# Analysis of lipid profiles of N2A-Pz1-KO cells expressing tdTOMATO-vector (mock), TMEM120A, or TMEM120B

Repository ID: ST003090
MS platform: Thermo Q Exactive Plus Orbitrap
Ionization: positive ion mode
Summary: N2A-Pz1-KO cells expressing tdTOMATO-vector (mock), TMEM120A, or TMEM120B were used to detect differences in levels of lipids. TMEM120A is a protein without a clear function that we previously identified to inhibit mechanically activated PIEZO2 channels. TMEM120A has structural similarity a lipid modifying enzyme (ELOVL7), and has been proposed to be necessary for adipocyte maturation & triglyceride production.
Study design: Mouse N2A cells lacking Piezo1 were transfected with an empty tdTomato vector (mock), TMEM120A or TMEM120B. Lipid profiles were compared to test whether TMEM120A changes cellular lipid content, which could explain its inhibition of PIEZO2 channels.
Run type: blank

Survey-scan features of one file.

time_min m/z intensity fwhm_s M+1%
12.85 762.5270 1.1e5 17 -
12.85 411.4303 7.1e4 15 32
12.86 367.3758 1.1e5 12 13
12.87 388.3543 9.4e4 12 31
12.88 366.3725 4.0e5 12 -
12.90 763.5304 6.3e4 15 -
12.91 554.4409 1.1e6 11 36
12.92 998.2876 3.4e5 11 88
12.92 462.1459 7.3e4 10 31
12.93 568.4564 1.6e6 11 38
12.93 515.4859 1.0e5 10 -
12.93 1002.2844 8.5e4 12 44
12.94 444.4042 3.5e5 14 32
12.94 528.4982 2.1e5 13 38
12.95 412.4143 1.1e5 16 -
12.96 514.4825 2.9e5 12 -
12.96 449.3595 1.2e5 12 -
12.97 427.3776 3.6e5 13 30
12.97 788.5426 9.4e4 16 38
12.99 700.2332 9.1e4 10 57
12.99 531.4073 8.4e4 10 -
13.00 836.5426 1.1e5 17 54
13.01 435.4167 1.2e5 12 -
13.04 550.6279 6.0e5 15 -
13.04 666.5061 6.7e4 15 -
13.04 426.4299 6.5e4 16 -
13.05 447.3463 2.6e6 12 30
13.06 534.4512 1.4e6 12 35
13.06 548.4668 1.2e6 12 39
13.06 425.3619 3.7e5 18 -
13.06 512.4669 1.5e5 19 35
13.06 409.4035 6.9e4 16 -
13.06 421.3646 5.9e4 13 33
13.06 469.3283 4.3e5 12 31
13.06 551.6313 2.7e5 14 19
13.06 381.3721 1.2e5 12 33
13.06 526.4826 8.6e4 19 -
13.07 838.5589 8.6e4 18 -
13.07 864.2657 7.4e4 10 -
13.08 692.5216 1.1e5 15 40
13.08 426.3653 1.0e5 18 -
13.10 703.5739 6.4e4 13 43
13.11 398.3412 1.2e5 32 -
13.11 383.3514 8.6e4 11 -
13.13 737.6028 7.4e4 13 48
13.15 706.5373 1.1e5 12 45
13.15 357.3358 9.0e4 11 22
13.16 718.5373 7.0e4 20 -
13.17 1072.3065 2.9e5 11 96
13.20 742.5374 6.6e4 16 -
13.22 812.5405 1.3e5 16 49
13.23 790.5584 4.3e5 16 49
13.32 732.5531 1.5e5 15 42
13.38 479.3724 7.0e4 14 -
13.40 368.3882 1.2e5 11 26
13.42 536.1650 2.5e5 10 37
13.43 1146.3256 2.3e5 11 104
13.43 758.5685 6.7e4 12 -
13.52 720.5532 1.5e5 16 45
13.56 582.4724 5.8e5 11 37
13.61 454.4614 8.3e4 15 -
13.63 734.5689 1.5e5 12 45
13.63 409.4036 7.6e4 13 29
13.63 477.4639 6.8e4 15 34
13.64 818.5900 6.6e4 18 57
13.64 746.5693 6.5e4 18 46
13.66 423.4192 6.7e4 12 35
13.68 538.5554 6.0e4 15 -
13.72 782.5662 7.4e4 13 45
13.72 468.4772 6.9e4 15 -
13.74 760.5843 4.5e5 14 45
13.78 610.1835 8.7e5 11 55
13.81 718.5374 7.9e4 13 51
13.83 786.5999 2.0e5 14 -
13.84 765.6342 7.8e4 14 47
13.85 492.4405 1.2e5 11 39
13.85 787.6033 9.1e4 15 -
13.89 475.3777 7.1e4 10 33
13.90 768.5531 1.2e5 12 42
13.90 422.3987 7.5e4 11 32
13.91 639.6586 1.2e5 12 24
13.92 744.5530 8.5e4 13 -
13.93 537.5349 4.1e5 12 -
13.93 559.5169 7.4e4 12 -
13.94 720.5893 1.2e5 15 -
13.95 638.6551 2.5e5 11 -
13.96 624.6395 2.2e5 12 44
13.96 538.5384 1.6e5 12 17
13.96 489.3933 2.3e5 12 32
14.00 676.5866 7.9e4 10 45
14.00 690.6022 6.9e4 9 -
14.01 846.6209 9.6e4 18 -
14.02 746.6049 2.1e5 14 46
14.02 684.2020 1.0e6 11 62
14.04 529.4611 4.1e5 11 37
14.05 687.1990 1.8e5 10 39
14.07 767.5825 1.4e5 10 28
14.07 762.6003 9.2e4 11 -
14.08 685.4344 3.3e5 11 47
14.09 764.5728 4.5e6 12 55
14.09 663.4527 4.3e6 12 48
14.09 750.5574 3.8e6 11 53
14.09 680.4791 1.1e6 11 44
14.09 736.5418 2.8e5 10 53
14.09 514.5553 6.7e4 12 42
14.10 708.5104 5.2e5 11 46
14.11 788.6150 3.5e5 13 48
14.11 624.2353 1.7e5 10 43
14.11 519.5107 6.8e4 14 -
14.11 694.4947 5.9e4 12 48
14.13 682.4858 1.3e5 11 -
14.14 746.5686 1.8e5 13 49
14.15 558.5085 7.9e4 12 -
14.17 465.4660 9.2e4 13 -
14.18 496.5081 1.0e5 15 -
14.20 483.4402 6.0e4 13 34
14.21 510.5239 6.0e4 15 -
14.23 500.4667 6.2e4 19 -
14.27 758.2205 9.9e5 11 70
14.29 768.2254 6.0e4 11 -
14.30 748.6207 1.3e5 15 -
14.30 874.6520 1.2e5 18 62
14.31 652.6707 2.2e5 12 -
14.32 565.5660 4.9e5 11 40
14.32 572.5242 7.2e4 12 36
14.33 666.6862 2.5e5 12 44
14.33 749.6240 5.8e4 11 -
14.35 698.2540 3.7e5 11 63
14.35 653.6742 1.0e5 12 -
14.35 714.5868 6.1e4 18 -
14.36 732.5892 7.4e4 11 -
14.38 558.4333 6.6e4 19 44
14.40 774.6360 1.3e5 14 47
14.43 574.4457 6.9e4 10 35
14.44 841.7453 6.8e4 9 -
14.46 832.2394 8.1e5 11 79
14.47 842.2445 7.3e4 11 105
14.47 816.6467 6.4e4 13 -
14.49 587.5456 7.6e4 23 -
14.50 756.6337 9.9e4 14 49
14.51 591.4952 7.8e4 12 -
14.53 586.5399 1.9e5 12 -
14.53 880.2533 7.2e4 10 66
14.54 551.5029 6.2e4 13 -
14.55 772.2726 1.8e5 10 70
14.55 572.4490 6.3e4 18 47
14.57 879.7538 8.1e4 10 -
14.58 538.5552 8.1e4 13 35
14.59 612.5554 7.8e4 12 34
14.60 906.2581 4.9e5 11 83
14.61 910.2547 8.8e4 11 39
14.63 694.7177 8.0e4 13 51
14.64 915.7637 6.4e4 10 148
14.64 680.7020 6.2e4 13 -
14.64 638.5710 5.9e4 11 -
14.64 552.5707 5.8e4 15 -
14.67 593.5970 2.0e5 12 -
14.68 954.2719 7.5e4 9 73
14.68 952.7730 6.4e4 9 133
14.69 847.2915 6.0e4 10 -
14.71 594.6005 7.6e4 11 -
14.72 618.5810 4.1e5 11 45
14.72 590.5498 1.2e5 12 47
14.72 555.4648 9.3e4 10 -
14.72 846.2911 7.8e4 9 -
14.72 589.5294 7.6e4 12 -
14.72 591.5087 6.1e4 12 -
14.73 594.5083 1.7e5 11 49
14.74 548.5030 1.8e7 11 39
14.74 553.4580 1.3e6 11 38
14.74 475.4140 1.1e6 11 35
14.74 562.5183 2.5e5 12 41
14.75 576.5341 1.9e6 12 38
14.75 531.4766 3.7e5 11 38
14.75 419.3512 3.0e5 11 28
14.75 604.5653 1.7e5 11 41
14.75 953.7723 8.1e4 10 -
14.77 980.2766 2.5e5 11 87
14.79 619.5264 8.5e4 12 52
14.80 564.4977 1.1e5 11 -
14.80 784.6648 8.6e4 13 51
14.81 1054.2956 1.2e5 11 105
14.81 991.2815 5.9e4 12 118
14.82 530.4644 6.0e5 12 17
14.84 614.5709 3.0e5 12 40
14.84 628.5501 2.0e5 13 41
14.85 529.4611 1.5e6 12 -
14.85 551.4426 1.2e5 11 38
14.85 579.5338 1.0e5 11 38
14.85 598.6489 6.5e4 11 -
14.85 1065.3002 6.5e4 11 -
14.85 1056.2946 1.1e5 11 61
14.85 574.5183 7.8e4 11 37
14.87 1065.8005 6.9e4 9 42
14.91 679.4298 2.6e5 11 -
14.92 580.6019 8.8e4 14 -
14.93 591.9465 1.5e5 538 -
14.93 680.4332 1.2e5 10 22
14.95 1138.8195 7.3e4 7 72
14.96 1128.3145 6.0e4 10 108
